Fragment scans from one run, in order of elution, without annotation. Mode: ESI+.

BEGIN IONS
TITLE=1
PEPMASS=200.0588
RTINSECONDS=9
54.986 7
71.950 3
98.971 100
139.995 25
158.989 6
159.025 14
END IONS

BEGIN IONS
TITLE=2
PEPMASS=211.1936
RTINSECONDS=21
88.109 100
98.981 4
102.123 3
112.891 57
127.047 5
127.061 2
149.053 4
151.067 8
165.041 4
165.084 5
169.094 14
193.077 7
193.090 2
END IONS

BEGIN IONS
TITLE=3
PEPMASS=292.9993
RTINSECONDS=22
112.891 100
136.934 12
END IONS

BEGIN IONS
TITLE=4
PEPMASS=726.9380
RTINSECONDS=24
112.897 14
136.940 26
218.944 21
234.916 28
236.915 11
268.831 17
276.903 11
284.972 20
292.875 73
292.996 10
294.871 9
300.945 45
308.852 13
316.921 26
332.894 26
334.896 16
382.948 13
398.922 10
432.838 9
448.812 30
448.933 12
448.975 18
464.789 15
464.951 44
480.920 18
528.844 11
530.826 47
546.786 37
546.956 32
554.854 11
562.766 12
562.922 48
570.824 11
628.797 56
628.957 18
726.933 100
END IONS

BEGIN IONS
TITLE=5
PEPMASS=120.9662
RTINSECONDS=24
61.040 6
61.065 20
61.089 2
79.069 3
79.079 3
79.987 10
93.033 1
103.111 3
120.963 100
END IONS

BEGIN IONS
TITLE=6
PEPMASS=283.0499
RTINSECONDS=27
114.961 1
119.050 2
162.992 1
171.023 1
209.064 1
212.096 1
213.130 1
223.088 2
227.079 1
241.092 1
250.974 2
265.183 1
283.050 100
END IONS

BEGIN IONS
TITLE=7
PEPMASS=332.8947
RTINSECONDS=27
136.940 100
176.874 4
234.917 85
235.010 3
251.103 5
332.893 38
END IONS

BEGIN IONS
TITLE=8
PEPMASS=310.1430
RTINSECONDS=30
101.061 5
136.937 3
148.113 2
171.000 6
209.100 5
219.145 3
237.116 3
250.177 100
265.176 5
265.187 2
275.129 3
275.143 3
275.168 3
282.075 3
293.160 3
293.182 10
293.202 14
310.141 53
END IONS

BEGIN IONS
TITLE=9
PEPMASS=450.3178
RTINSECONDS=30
88.111 5
107.085 4
135.120 3
136.940 3
141.123 4
155.069 6
211.137 9
217.106 9
265.136 4
284.059 4
321.261 9
330.086 6
333.268 6
339.258 27
367.216 8
369.281 5
389.980 12
390.097 3
414.301 100
415.217 5
415.284 7
415.323 12
432.312 19
433.212 34
433.284 8
433.336 5
450.318 84
END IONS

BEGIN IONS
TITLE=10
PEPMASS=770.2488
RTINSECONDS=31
200.039 3
367.996 2
383.189 7
383.961 3
383.979 13
384.086 19
384.147 4
384.196 4
409.161 9
425.138 100
426.142 19
427.131 2
428.140 3
453.163 4
454.190 2
770.239 11
END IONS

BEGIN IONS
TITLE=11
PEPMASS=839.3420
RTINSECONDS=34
425.135 29
453.166 100
839.336 13
END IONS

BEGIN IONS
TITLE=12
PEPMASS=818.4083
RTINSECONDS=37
119.086 10
135.080 3
267.125 2
281.138 5
387.181 26
404.208 15
415.212 100
432.238 57
818.410 32
END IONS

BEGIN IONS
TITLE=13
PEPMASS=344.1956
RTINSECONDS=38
59.062 27
77.039 2
85.029 16
88.114 10
98.985 23
102.128 2
152.062 6
155.106 2
168.056 2
174.992 24
183.176 2
201.054 12
215.026 6
241.238 2
250.998 27
251.046 5
285.207 10
286.143 29
291.235 6
309.209 6
309.243 8
327.009 55
327.079 100
327.208 5
327.250 2
344.196 46
END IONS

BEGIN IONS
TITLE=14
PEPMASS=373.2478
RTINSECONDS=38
59.062 17
88.113 76
135.044 3
171.043 2
201.055 22
286.144 100
373.247 53
END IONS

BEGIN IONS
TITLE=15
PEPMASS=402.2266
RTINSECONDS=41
88.079 2
88.113 100
402.228 48
END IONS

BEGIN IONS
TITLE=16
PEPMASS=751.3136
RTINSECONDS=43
337.106 18
437.192 100
439.202 3
453.167 5
751.308 12
END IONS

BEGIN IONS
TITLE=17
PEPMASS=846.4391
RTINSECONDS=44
119.086 8
135.079 2
281.141 3
415.211 100
432.237 36
617.171 3
846.445 32
END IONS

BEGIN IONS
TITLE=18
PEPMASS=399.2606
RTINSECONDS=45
57.075 1
84.081 2
88.113 37
112.075 4
115.055 1
141.078 2
169.064 2
180.975 1
197.062 4
199.073 16
213.050 2
225.086 2
227.071 13
230.250 2
256.966 7
299.165 18
312.161 53
312.185 4
338.967 25
364.296 2
381.136 4
382.212 4
382.258 3
399.259 100
END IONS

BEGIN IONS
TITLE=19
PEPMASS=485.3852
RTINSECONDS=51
59.062 4
88.114 5
109.101 3
119.083 4
123.082 4
139.080 3
143.118 3
151.119 3
163.149 3
175.149 4
179.137 5
277.216 5
279.229 8
281.250 7
291.235 13
292.229 6
299.250 5
386.351 4
388.333 3
389.338 10
390.352 16
403.350 4
404.361 59
413.340 12
414.346 55
422.330 4
431.357 16
432.354 100
448.935 3
449.354 17
449.376 10
450.366 83
467.369 39
468.319 6
468.379 53
485.390 47
END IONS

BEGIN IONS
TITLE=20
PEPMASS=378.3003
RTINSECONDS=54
60.084 4
88.114 4
102.128 100
223.123 2
256.962 7
257.967 10
279.087 3
295.219 4
319.175 3
343.221 3
343.287 3
361.196 9
378.300 54
END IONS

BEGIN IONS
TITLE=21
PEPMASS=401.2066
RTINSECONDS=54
59.063 52
88.113 27
89.114 4
89.121 2
239.140 2
240.125 2
296.964 6
338.996 1
340.963 5
340.996 2
341.099 7
341.198 1
356.176 3
401.207 100
END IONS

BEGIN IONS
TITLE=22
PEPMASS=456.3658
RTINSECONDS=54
59.065 4
81.073 3
88.114 14
93.071 3
95.087 6
123.119 2
135.118 5
143.150 2
171.115 2
197.152 3
217.184 7
223.165 4
235.208 4
251.198 6
253.199 6
263.232 6
279.232 21
303.231 13
329.298 3
361.307 4
367.317 4
373.201 5
375.311 13
375.327 31
375.352 4
377.345 4
379.334 11
385.305 41
385.327 16
393.341 9
402.341 4
403.321 80
410.265 4
421.335 100
439.341 76
456.363 30
END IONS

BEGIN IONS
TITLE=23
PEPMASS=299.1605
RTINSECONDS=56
57.071 1
59.062 1
88.109 1
88.118 1
96.954 3
111.077 1
130.936 7
145.106 1
171.113 1
180.975 1
187.001 12
212.150 1
239.092 1
239.132 12
243.068 7
245.231 4
256.166 2
281.211 2
281.247 10
282.197 3
283.050 6
299.161 100
END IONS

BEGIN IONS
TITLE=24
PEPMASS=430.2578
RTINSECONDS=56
88.073 5
88.114 100
251.128 2
413.214 3
430.257 74
END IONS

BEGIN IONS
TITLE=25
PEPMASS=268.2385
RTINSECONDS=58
57.045 3
59.051 4
72.048 3
84.083 8
98.984 18
102.090 4
108.083 8
114.095 4
117.095 3
124.115 3
125.042 4
125.109 15
125.117 3
126.094 20
127.084 2
135.118 2
142.060 2
143.153 61
147.986 2
152.110 26
155.118 4
167.151 14
175.134 3
181.131 5
183.115 4
185.130 11
185.169 4
191.152 6
208.011 7
209.165 48
226.158 6
250.181 6
250.212 8
251.145 6
251.188 6
268.239 100
END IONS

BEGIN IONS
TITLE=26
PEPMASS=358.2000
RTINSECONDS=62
91.055 8
149.024 21
205.088 9
205.103 2
229.045 4
256.966 6
265.068 2
309.205 4
313.140 30
341.091 65
341.238 5
341.278 2
358.199 100
END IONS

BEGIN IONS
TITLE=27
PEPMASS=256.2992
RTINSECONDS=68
57.073 6
58.068 3
60.084 10
71.088 3
85.103 2
256.300 100
END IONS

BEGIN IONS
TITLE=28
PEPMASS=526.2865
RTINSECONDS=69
121.100 2
249.188 5
256.300 2
341.180 2
354.278 2
385.273 75
467.278 4
473.363 3
491.375 5
508.282 9
509.383 3
526.291 100
END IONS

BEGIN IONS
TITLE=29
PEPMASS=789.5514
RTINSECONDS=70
256.300 100
257.302 49
789.546 37
END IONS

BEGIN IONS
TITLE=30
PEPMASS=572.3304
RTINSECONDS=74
125.002 2
184.073 49
256.300 14
257.303 11
555.421 1
572.334 100
END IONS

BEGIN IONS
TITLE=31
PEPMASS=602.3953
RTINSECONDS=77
104.108 2
184.073 10
526.331 6
544.339 100
602.391 12
END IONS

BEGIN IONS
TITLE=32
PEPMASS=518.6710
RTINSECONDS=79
57.075 3
86.096 3
146.982 13
184.075 9
256.307 7
257.301 5
313.278 38
368.275 2
455.186 14
459.249 100
483.310 7
483.331 2
500.376 15
END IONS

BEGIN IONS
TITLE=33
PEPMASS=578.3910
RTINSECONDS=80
104.108 2
184.073 11
502.329 7
520.339 100
578.392 13
END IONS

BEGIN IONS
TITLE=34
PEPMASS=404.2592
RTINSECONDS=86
61.031 2
68.998 3
111.008 20
112.011 7
129.018 100
130.021 37
139.002 57
140.006 27
157.013 43
158.017 19
185.081 91
186.084 74
213.076 17
214.079 20
217.035 26
218.039 19
259.154 29
260.158 55
269.138 5
270.142 13
273.098 20
274.100 28
288.154 4
329.161 23
330.164 87
361.224 5
362.226 51
END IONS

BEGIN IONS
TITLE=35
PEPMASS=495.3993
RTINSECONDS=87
133.089 9
184.071 65
185.085 11
256.295 16
267.158 20
277.208 14
375.142 8
417.383 8
431.391 21
441.373 47
442.355 13
459.397 53
477.367 13
477.387 9
495.401 100
END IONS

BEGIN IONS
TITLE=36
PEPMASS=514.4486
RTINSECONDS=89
81.071 4
133.080 6
133.104 4
179.144 3
211.172 2
223.168 5
263.232 8
289.248 6
291.233 3
303.127 10
349.349 12
367.359 10
397.334 5
405.381 5
415.214 3
415.354 69
433.363 72
443.364 9
443.376 22
443.398 5
451.380 5
455.268 16
461.407 16
469.357 9
469.387 100
479.350 4
479.394 9
479.406 22
497.376 3
497.397 12
497.420 19
514.443 84
END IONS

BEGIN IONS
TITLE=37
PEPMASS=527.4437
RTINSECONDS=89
59.065 20
104.107 9
123.083 1
125.104 5
125.114 1
184.071 10
214.079 1
328.193 2
368.185 1
404.322 3
425.203 4
468.290 2
497.787 6
510.306 8
510.326 10
510.416 4
519.315 2
527.439 100
END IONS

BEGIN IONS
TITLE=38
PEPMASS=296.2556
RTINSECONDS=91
59.052 4
59.065 8
84.083 12
87.044 7
88.078 8
88.084 8
88.114 8
107.053 7
126.094 8
127.092 4
141.101 17
149.021 100
153.033 16
154.090 4
155.117 4
167.119 9
169.092 5
170.095 7
184.017 11
195.114 13
195.122 10
195.138 5
209.151 21
209.167 10
213.135 22
236.136 8
237.123 8
237.142 11
254.147 51
254.183 27
279.158 24
279.178 39
279.208 9
279.227 5
279.244 6
296.255 94
END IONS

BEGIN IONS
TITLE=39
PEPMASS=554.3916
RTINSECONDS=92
104.108 3
184.073 14
478.328 8
496.339 100
554.391 12
END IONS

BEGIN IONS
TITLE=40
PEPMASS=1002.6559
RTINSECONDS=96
104.108 1
459.247 1
478.327 1
496.340 8
497.342 1
510.356 1
518.319 6
519.334 1
534.294 5
754.990 1
910.538 1
991.667 24
992.674 3
999.452 1
1002.655 100
END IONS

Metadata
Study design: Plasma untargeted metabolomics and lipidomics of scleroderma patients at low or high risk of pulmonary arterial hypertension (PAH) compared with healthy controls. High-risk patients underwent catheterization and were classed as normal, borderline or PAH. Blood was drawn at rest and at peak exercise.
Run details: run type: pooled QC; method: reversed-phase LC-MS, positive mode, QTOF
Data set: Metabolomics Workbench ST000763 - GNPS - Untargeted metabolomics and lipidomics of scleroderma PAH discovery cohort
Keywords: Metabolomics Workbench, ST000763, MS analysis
